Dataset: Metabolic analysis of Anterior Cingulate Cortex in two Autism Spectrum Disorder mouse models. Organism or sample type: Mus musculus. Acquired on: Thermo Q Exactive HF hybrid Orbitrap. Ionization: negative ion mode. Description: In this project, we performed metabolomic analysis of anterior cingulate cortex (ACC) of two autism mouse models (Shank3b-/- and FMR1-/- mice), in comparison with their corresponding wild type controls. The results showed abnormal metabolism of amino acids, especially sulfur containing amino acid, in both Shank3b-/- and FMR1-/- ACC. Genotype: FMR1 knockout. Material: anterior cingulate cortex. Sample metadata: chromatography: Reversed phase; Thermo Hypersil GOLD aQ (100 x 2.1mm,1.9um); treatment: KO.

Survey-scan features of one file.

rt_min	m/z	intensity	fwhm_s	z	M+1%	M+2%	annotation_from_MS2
0.15	116.9291	5.6e6	1	-	-	-
0.15	162.8942	4.5e6	1	-	-	-
0.15	115.9213	3.8e6	1	1	10	16
0.15	160.8935	3.1e6	1	-	-	-
0.15	159.8946	3.0e6	1	-	-	-
0.15	156.8956	2.9e6	1	-	-	-
0.15	164.8962	1.8e6	1	-	-	-
0.15	161.8947	1.7e6	1	-	-	-
0.15	158.8939	1.7e6	1	-	-	-
0.15	141.0176	1.3e6	1	-	-	-
0.49	116.9290	1.4e6	2	-	-	-
0.52	162.8940	3.2e6	1	-	-	-
0.52	160.8932	2.2e6	1	-	-	-
0.52	164.8960	1.3e6	1	-	-	-
0.52	142.9254	1.3e6	2	-	-	-
0.52	235.9740	2.8e8	3	1	4	-
0.52	370.9236	1.4e8	2	-	-	-
0.52	234.9762	1.3e8	4	-	-	-
0.52	369.9258	1.0e8	2	-	-	-
0.52	236.9716	4.8e7	4	-	-	-
0.52	412.9345	3.8e7	2	-	-	-
0.52	191.9843	8.4e6	3	-	-	-
0.52	238.9693	7.0e6	3	-	-	-
0.52	177.9687	5.4e6	4	-	-	-
0.52	221.9585	4.5e6	3	-	-	-
0.52	208.9506	2.8e6	5	-	-	-
0.52	174.9551	2.1e6	6	-	-	-
0.53	101.0612	1.4e6	16	-	-	-
0.54	115.9211	9.8e6	3	-	-	-
0.55	271.9410	2.4e6	10	-	-	-
0.55	141.0174	2.4e6	32	1	5	-
0.55	447.9035	2.2e6	4	-	-	-
0.98	283.2650	7.2e6	39	-	-	-
1.01	160.9360	1.7e6	29	-	-	-
1.05	160.9360	1.6e6	4	-	-	-
1.06	116.9290	9.9e6	14	-	-	-
1.06	194.9063	1.7e6	3	-	-	-
1.06	320.0631	1.4e6	4	1	12	-	C11H14NO10-
1.08	338.9893	5.7e7	5	1	7	2	C6H13O12P2-
1.08	303.0840	2.5e7	4	1	11	2	spaglumic acid, C11H16N2O8 [M-H]-
1.08	285.0735	2.0e7	4	1	12	2	C11H13N2O7-
1.08	369.0000	6.8e6	4	1	8	3	C7H15O13P2-
1.08	399.0108	6.4e6	4	1	9	7	C8H17O14P2-
1.08	403.0095	5.9e6	4	1	21	-
1.08	395.9071	3.7e6	4	-	-	-
1.08	158.9395	3.0e6	4	-	-	-
1.08	394.9092	2.0e6	4	-	-	-
1.08	360.0017	1.6e6	4	1	11	-
1.09	191.0203	5.5e7	5	1	5	1
1.09	306.9613	6.4e6	5	-	-	-
1.09	307.9589	6.0e6	4	-	-	-
1.09	246.9399	4.2e6	5	1	4	35
1.09	111.0092	4.2e6	4	-	-	-	C5H3O3-
1.09	294.9941	2.6e6	4	-	-	-
1.09	203.9478	2.4e6	4	1	4	-
1.09	308.9561	2.2e6	5	1	8	14
1.09	363.8787	1.9e6	4	-	-	-
1.09	364.8761	1.5e6	4	-	-	-
1.12	275.0891	1.8e7	4	1	11	2
1.12	273.9667	9.5e6	4	1	11	-
1.12	401.0514	4.1e6	3	1	14	-
1.12	421.9889	3.6e6	5	-	-	-
1.12	422.9864	2.3e6	3	-	-	-
1.12	161.0067	2.2e6	3	-	-	-
1.12	261.0732	1.7e6	4	-	-	-
1.12	219.0122	1.6e6	3	-	-	-
1.12	249.9534	1.5e6	4	-	-	-
1.12	232.9399	1.5e6	3	-	-	-
1.14	275.0223	4.4e7	3	1	7	-
1.14	274.0259	1.0e7	3	-	-	-
1.14	268.9166	7.2e6	4	-	-	-
1.14	333.0278	6.1e6	3	-	-	-
1.14	349.0226	5.5e6	3	-	-	-
1.14	356.9905	3.5e6	3	-	-	-
1.14	138.9711	3.4e6	3	-	-	-
1.14	210.0290	3.3e6	4	-	-	-
1.14	112.9377	2.9e6	3	-	-	-
1.14	290.9800	2.6e6	4	-	-	-
1.14	331.9483	2.2e6	3	-	-	-
1.14	389.9541	1.5e6	3	-	-	-
1.14	152.9868	1.5e6	4	-	-	-
1.14	133.0146	8.5e7	5	1	4	1	C4H5O5-
1.14	259.0231	4.8e7	3	1	6	2
1.14	289.0336	5.2e6	3	-	-	-	C7H14O10P-
1.14	429.0213	5.0e6	3	-	-	-
1.14	196.8952	4.5e6	3	-	-	-
1.14	344.0396	4.2e6	3	-	-	-
1.14	178.8849	3.4e6	3	-	-	-
1.14	319.0444	3.1e6	3	-	-	-
1.14	519.0533	3.0e6	3	-	-	-
1.14	434.0716	2.4e6	3	-	-	-
1.14	330.0450	1.4e6	3	-	-	-
1.14	344.9171	1.4e6	3	-	-	-
1.15	130.0513	2.0e7	3	1	5	8	C5H8NO3-
1.15	168.9912	1.7e7	3	-	-	-
1.15	115.0041	1.3e7	6	1	4	-	C4H3O4-
1.15	357.0004	6.1e6	3	-	-	-
1.15	266.9682	5.9e6	3	-	-	-
1.15	371.0715	5.3e6	3	-	-	-
1.15	173.0097	2.2e6	6	-	-	-
1.15	158.9258	1.9e6	3	-	-	-
1.15	391.9772	1.6e6	2	-	-	-
1.15	366.0213	1.6e6	3	-	-	-
1.15	456.0537	1.3e6	3	-	-	-
1.16	174.0409	4.5e8	5	1	7	1
1.16	194.9470	1.8e7	3	-	-	-
1.16	176.9364	1.4e7	3	-	-	-
1.16	140.0123	1.2e7	4	-	-	-
1.16	216.9290	9.8e6	3	-	-	-
1.16	294.0004	9.5e6	3	-	-	-
1.16	229.0124	9.3e6	3	1	6	-	C5H10O8P-
1.16	314.9063	7.4e6	3	-	-	-
1.16	114.0201	7.0e6	5	1	5	-
1.16	378.9825	4.4e6	3	-	-	-
1.16	156.0308	4.2e6	5	-	-	-
1.16	330.8801	4.1e6	2	-	-	-
1.16	329.0611	4.1e6	3	-	-	-
1.16	289.1161	3.7e6	3	1	10	-
1.16	237.9894	3.4e6	3	-	-	-
1.16	288.9504	3.0e6	3	-	-	-
1.16	198.9184	2.9e6	3	-	-	-
1.16	343.0767	2.9e6	3	-	-	-
1.16	259.9711	2.6e6	4	-	-	-
1.16	272.0181	2.1e6	2	-	-	-
1.16	309.9747	2.1e6	3	-	-	-
1.16	357.9485	1.8e6	3	-	-	-
1.16	300.0497	1.6e6	4	-	-	-
1.16	315.9817	1.5e6	3	-	-	-
1.16	326.9897	1.5e6	3	-	-	-
1.16	599.0987	1.4e6	4	-	-	-
1.16	248.9694	1.4e6	4	-	-	-
1.16	286.9254	1.4e6	3	-	-	-
1.16	112.0408	1.4e6	5	-	-	-
1.18	146.0463	1.7e8	4	1	5	1
1.18	132.0306	1.5e8	4	1	4	1	C4H6NO4-
1.18	425.0819	7.6e6	4	1	16	7
1.18	266.0053	6.5e6	3	-	-	-
1.18	251.9897	5.2e6	4	-	-	-
1.18	232.9030	4.9e6	3	-	-	-
1.18	301.0662	4.6e6	3	-	-	-
1.18	352.8621	3.9e6	3	-	-	-
1.18	244.0234	3.7e6	4	-	-	-
1.18	178.9732	3.4e6	4	-	-	-
1.18	315.0819	2.7e6	3	-	-	-
1.18	287.0504	2.6e6	3	-	-	-
1.18	281.9793	2.5e6	3	-	-	-
1.18	401.9386	2.1e6	3	-	-	-
1.18	287.9876	2.1e6	3	-	-	-
1.18	280.0366	2.0e6	3	-	-	-
1.18	188.0570	1.9e6	5	-	-	-	N-acetyl-dl-glutamic acid, C7H11NO5 [M-H]-
1.18	317.0402	1.8e6	4	-	-	-
1.18	267.9637	1.8e6	3	-	-	-
1.18	230.0077	1.7e6	4	-	-	-
1.18	275.9453	1.6e6	3	-	-	-
1.18	333.0602	1.6e6	4	-	-	-
1.18	395.9043	1.3e6	3	-	-	-
1.18	331.9563	1.3e6	2	-	-	-
1.18	309.0478	1.3e6	3	-	-	-
1.19	128.0358	1.8e7	5	1	4	-
1.19	243.9668	6.3e6	4	-	-	-
1.19	147.0304	4.6e6	4	-	-	-
1.19	168.0284	4.3e6	5	-	-	-
1.19	129.0198	3.9e6	5	1	6	-
1.19	565.0491	3.3e6	4	1	17	-	Uridine diphosphate glucose, C15H24N2O17P2 [M-H]-
1.19	168.0436	3.2e6	5	-	-	-
1.19	242.0806	2.9e6	5	-	-	-
1.19	303.9614	2.6e6	4	-	-	-
1.19	154.9288	2.3e6	4	-	-	-
1.19	221.9850	2.3e6	8	-	-	-
1.19	413.0343	2.1e6	5	1	20	-
1.19	379.9004	2.0e6	4	-	-	-
1.19	184.0023	1.8e6	6	-	-	-
1.19	161.0461	1.8e6	5	-	-	-
1.19	204.0051	1.6e6	4	-	-	-
1.19	321.0383	1.6e6	4	1	18	-
1.19	363.9263	1.4e6	4	-	-	-
1.19	189.9894	1.3e6	4	-	-	-
1.21	215.0335	2.5e7	4	1	6	32
1.21	179.0567	2.5e7	6	1	6	-
1.21	239.0780	1.4e7	6	1	9	2
1.21	271.0048	1.2e7	4	-	-	-
1.21	134.8952	6.6e6	3	-	-	-
1.21	135.0304	5.6e6	7	-	-	-
1.21	293.0434	4.2e6	4	-	-	-
1.21	259.9407	4.0e6	4	-	-	-
1.21	279.0276	3.2e6	4	-	-	-
1.21	309.0174	2.7e6	4	-	-	-
1.21	249.0227	2.2e6	4	-	-	-	C4H13N2O6S2-
1.21	183.9636	1.9e6	4	-	-	-
1.21	295.0019	1.9e6	4	-	-	-
1.21	406.9387	1.9e6	4	-	-	-
1.21	225.0623	1.9e6	6	-	-	-
1.21	165.0409	1.6e6	4	-	-	-
1.21	330.9994	1.5e6	4	-	-	-
1.21	146.0770	1.3e6	4	-	-	-
1.21	170.9028	1.3e6	4	-	-	-
1.22	124.0078	1.6e8	5	1	2	4
1.22	175.0252	6.9e7	4	1	6	1	C6H7O6-
1.22	102.0565	1.4e7	6	1	4	-
1.22	286.9789	1.1e7	4	-	-	-
1.22	181.9666	5.6e6	4	-	-	-
1.22	104.0358	3.9e6	5	-	-	-
1.22	197.9405	3.4e6	4	-	-	-
1.22	142.9991	2.4e6	4	-	-	-
1.22	131.0467	2.0e6	5	-	-	-
1.22	606.0764	1.8e6	4	-	-	-
1.22	208.9854	1.6e6	4	-	-	-
1.22	288.9755	1.5e6	4	-	-	-
1.22	433.9758	1.4e6	4	-	-	-
1.22	445.0547	1.4e6	4	-	-	-	C11H19N4O11P2-
1.22	199.9376	1.4e6	4	-	-	-
1.24	145.0624	6.3e7	4	1	5	-
1.24	118.0515	6.0e6	5	-	-	-	C4H9NO3 [M-H]-
1.24	292.0595	4.9e6	4	1	8	-
1.24	308.0335	4.3e6	4	-	-	-
1.24	127.0518	3.9e6	6	-	-	-	C5H7N2O2-
1.24	308.0997	3.7e6	5	1	13	-
1.24	206.0110	2.3e6	7	-	-	-
1.24	203.0211	2.1e6	4	-	-	-
1.24	313.1140	2.0e6	4	-	-	-
1.25	257.0764	1.2e7	4	1	7	-
1.25	269.0887	8.5e6	4	-	-	-
1.25	236.0218	7.3e6	4	-	-	-
1.25	251.9959	6.9e6	4	-	-	-
1.25	230.0653	5.9e6	4	-	-	-
1.25	216.0496	2.9e6	4	-	-	-
1.25	146.9836	2.5e6	4	-	-	-
1.25	243.0395	1.6e6	6	-	-	-
1.25	232.0236	1.5e6	4	-	-	-
1.25	162.9576	1.3e6	4	-	-	-
1.27	201.0388	6.5e7	4	1	5	-
1.27	217.0127	2.4e7	4	1	6	7
1.27	273.0503	4.7e6	4	1	8	-
1.27	227.0657	3.1e6	6	-	-	-
1.27	184.0597	2.1e6	6	-	-	-
1.27	214.0704	1.9e6	4	-	-	-
1.27	246.0393	1.9e6	4	-	-	-
1.27	200.0546	1.9e6	6	-	-	-
1.28	171.0281	1.7e7	5	1	5	-
1.28	187.0021	6.6e6	4	-	-	-
1.31	242.0765	2.2e7	4	1	7	-
1.31	258.0505	1.2e7	4	1	8	7
1.31	298.1142	4.3e6	4	-	-	-
1.31	314.0882	3.6e6	4	-	-	-
1.31	293.0338	3.5e6	4	-	-	-
1.31	277.0595	2.7e6	4	1	9	66
1.31	271.1036	1.7e6	8	-	-	-
1.32	283.1144	4.4e7	3	1	8	1
1.32	299.0883	4.2e7	3	1	8	7
1.32	130.0627	2.8e7	5	1	4	-
1.32	212.0660	2.3e7	5	1	6	-
1.32	228.0399	1.6e7	6	1	6	7
1.32	452.1404	7.7e6	3	1	15	-
1.32	468.1143	7.6e6	3	1	12	16
1.32	621.1663	3.5e6	3	-	-	-
1.32	154.0628	3.4e6	7	-	-	-
1.32	240.0497	3.4e6	3	-	-	-
1.32	479.0692	3.2e6	4	1	13	14
1.32	550.1175	2.7e6	3	1	15	15
1.32	436.1664	2.5e6	3	-	-	-
1.32	381.0917	2.4e6	4	-	-	-
1.32	637.1403	2.2e6	3	-	-	-
1.32	397.0656	2.2e6	4	-	-	-
1.32	310.0433	2.0e6	6	1	12	-
1.32	495.0433	2.0e6	4	1	16	19
1.32	241.0926	2.0e6	4	-	-	-
1.32	198.0501	1.9e6	5	-	-	-	C5H9N3NaO4-
1.32	605.1923	1.9e6	3	-	-	-
1.32	463.0953	1.8e6	4	-	-	-
1.32	577.0463	1.7e6	4	1	16	21
1.32	256.0238	1.6e6	4	-	-	-
1.32	214.0242	1.6e6	6	-	-	-
1.32	566.0916	1.6e6	3	-	-	-
1.32	189.0581	1.6e6	3	-	-	-
1.32	561.0723	1.5e6	4	-	-	-
1.32	648.0951	1.4e6	3	-	-	-
1.32	326.0172	1.4e6	7	-	-	-
1.32	534.1435	1.4e6	3	-	-	-
1.32	310.1154	1.3e6	6	-	-	-
1.33	128.0358	5.2e7	4	1	5	1	C5H6NO3-
1.33	281.0875	1.3e7	4	1	9	15
1.33	297.0616	1.1e7	4	1	8	-
1.33	173.0097	3.0e6	7	-	-	-
1.33	112.0521	2.9e6	17	-	-	-
1.33	239.1157	2.7e6	6	1	8	-
1.33	408.0206	2.6e6	7	1	12	13
1.33	267.1082	2.4e6	3	-	-	-
1.33	466.0874	2.1e6	3	-	-	-
1.33	450.1135	2.0e6	3	-	-	-
1.33	392.0466	1.6e6	7	1	11	-
1.33	295.0344	1.5e6	3	-	-	-
1.35	114.0565	1.2e7	4	1	5	-
1.35	210.0390	4.1e6	4	-	-	-
1.35	226.0131	2.8e6	4	-	-	-
1.35	196.0597	2.4e6	4	-	-	-
1.35	505.9979	2.0e6	7	1	13	23
1.35	423.9947	1.7e6	7	1	13	21
1.35	212.0338	1.7e6	5	-	-	-
1.35	490.0240	1.6e6	7	1	14	17
1.38	167.0217	2.4e6	4	-	-	-	Uric acid, C5H4N4O3 [M-H]-
1.38	129.0199	2.2e6	5	-	-	-
1.38	222.0990	2.2e6	4	-	-	-
1.39	130.0515	1.4e6	4	-	-	-
1.41	141.0174	5.0e7	15	1	4	1
1.41	116.0721	1.4e7	10	1	5	-
1.41	336.9720	5.9e6	8	1	9	13
1.41	198.0753	4.5e6	9	1	6	-
1.41	320.9979	4.3e6	8	1	9	6
1.41	238.9946	4.2e6	9	1	8	7
1.41	418.9754	4.0e6	8	1	12	15
1.41	214.0494	3.3e6	9	1	7	-
1.41	223.0207	3.1e6	9	1	8	-
1.41	516.9524	2.4e6	7	1	11	24
1.41	450.9233	2.1e6	7	1	13	31
1.41	532.9263	2.1e6	7	1	14	33
1.41	254.9685	1.9e6	9	-	-	-
1.41	403.0012	1.7e6	8	1	13	10
1.41	305.0240	1.5e6	8	1	8	-
1.41	614.9300	1.5e6	7	1	16	31
1.41	500.9787	1.4e6	7	1	14	16
1.42	156.9914	3.4e7	12	1	4	7
1.42	434.9492	4.6e6	8	1	11	24
1.42	352.9458	3.2e6	9	1	9	24
1.42	127.0018	3.0e6	12	-	-	-
1.44	142.9757	2.1e6	12	-	-	-
1.44	513.9321	1.6e6	11	1	36	17
1.45	415.9548	1.3e6	15	-	-	-
1.50	431.9288	1.5e6	14	1	26	18
1.50	332.9537	1.4e6	19	-	-	-
1.51	317.9773	1.6e6	20	-	-	-
1.51	333.9513	1.5e6	18	-	-	-
1.52	145.0987	1.9e6	28	1	9	-
1.59	111.0203	1.1e7	4	-	-	-
1.63	111.0203	1.1e7	8	1	4	-
1.70	160.9360	2.7e6	4	-	-	-
1.71	148.0442	6.4e6	10	1	5	-
1.71	115.9211	4.4e6	15	-	-	-
1.72	173.1049	1.5e6	63	-	-	-	C6H14N4O2 [M-H]-
1.74	325.0043	1.3e6	11	-	-	-
1.75	160.9360	3.9e6	3	-	-	-
1.82	160.9360	5.0e6	6	-	-	-
1.93	135.0315	6.1e7	4	-	-	-
1.94	180.0670	1.6e7	11	1	9	-	Tyrosine, C9H11NO3 [M-H]-
1.98	284.2683	1.4e6	772	-	-	-
1.98	160.9360	4.5e6	4	-	-	-
1.99	135.0315	7.7e7	6	1	5	-
1.99	151.0266	3.9e7	12	1	5	-
1.99	116.9289	1.9e7	21	-	-	-
1.99	251.9704	5.9e6	13	1	5	2
1.99	108.0207	1.7e6	10	1	5	-
1.99	252.9679	1.6e6	13	1	8	-
1.99	234.9573	3.4e6	11	1	9	-
1.99	117.9291	2.1e6	25	-	-	-
2.00	250.9726	4.2e6	13	-	-	-
2.00	250.9520	2.9e6	11	-	-	-
2.02	327.9870	2.3e6	12	-	-	-
2.02	326.9895	1.4e6	12	-	-	-
2.10	160.9360	5.1e6	5	-	-	-
2.14	160.9360	5.0e6	3	-	-	-
2.14	130.9446	1.3e6	16	-	-	-
2.19	243.0627	1.1e7	13	-	-	-
2.26	160.9360	4.7e6	14	-	-	-
2.27	115.9211	5.0e6	62	-	-	-
2.31	307.0478	6.0e6	8	1	4	2
2.31	378.1213	2.0e6	5	1	15	5
2.32	130.0876	6.1e7	7	1	0	-
2.32	131.0911	3.9e6	7	1	2	-
2.33	306.0500	2.4e6	8	-	-	-
2.40	160.9360	4.5e6	3	-	-	-
2.46	160.9360	4.3e6	10	-	-	-
2.50	370.9233	1.6e6	289	-	-	-
2.52	369.9257	1.7e6	288	-	-	-
2.54	177.9687	1.3e6	302	-	-	-
2.58	218.1039	2.1e6	10	-	-	-	pantothenic acid, C9H17NO5 [M-H]-
2.60	235.9741	2.8e7	476	-	-	-
2.60	234.9763	1.7e7	475	-	-	-
2.60	236.9716	6.6e6	456	-	-	-
2.65	160.9360	3.7e6	5	-	-	-
2.76	160.9360	3.5e6	7	-	-	-
2.88	160.9360	3.7e6	9	-	-	-
3.03	160.9360	3.5e6	3	-	-	-
3.14	160.9360	3.6e6	9	-	-	-
3.22	535.1554	1.6e6	17	-	-	-
3.23	443.0366	2.2e6	21	-	-	-
3.24	444.0345	2.2e6	21	-	-	-
3.24	267.0740	7.3e7	21	1	10	-
3.26	160.9360	3.4e6	2	-	-	-
3.26	194.9063	2.7e6	35	-	-	-
3.26	117.9291	2.4e6	330	-	-	-
3.28	116.9289	2.1e7	157	-	-	-
3.34	160.9360	3.5e6	15	-	-	-
3.47	282.0851	4.8e6	21	1	10	1
3.53	160.9360	2.9e6	10	-	-	-
3.72	160.9360	2.8e6	4	-	-	-
3.76	160.9360	2.8e6	4	-	-	-
3.84	160.9360	2.7e6	2	-	-	-
4.01	160.9360	3.9e6	13	-	-	-
4.11	160.9360	3.2e6	2	-	-	-
4.15	160.9360	3.1e6	4	-	-	-
4.22	160.9360	2.9e6	6	-	-	-
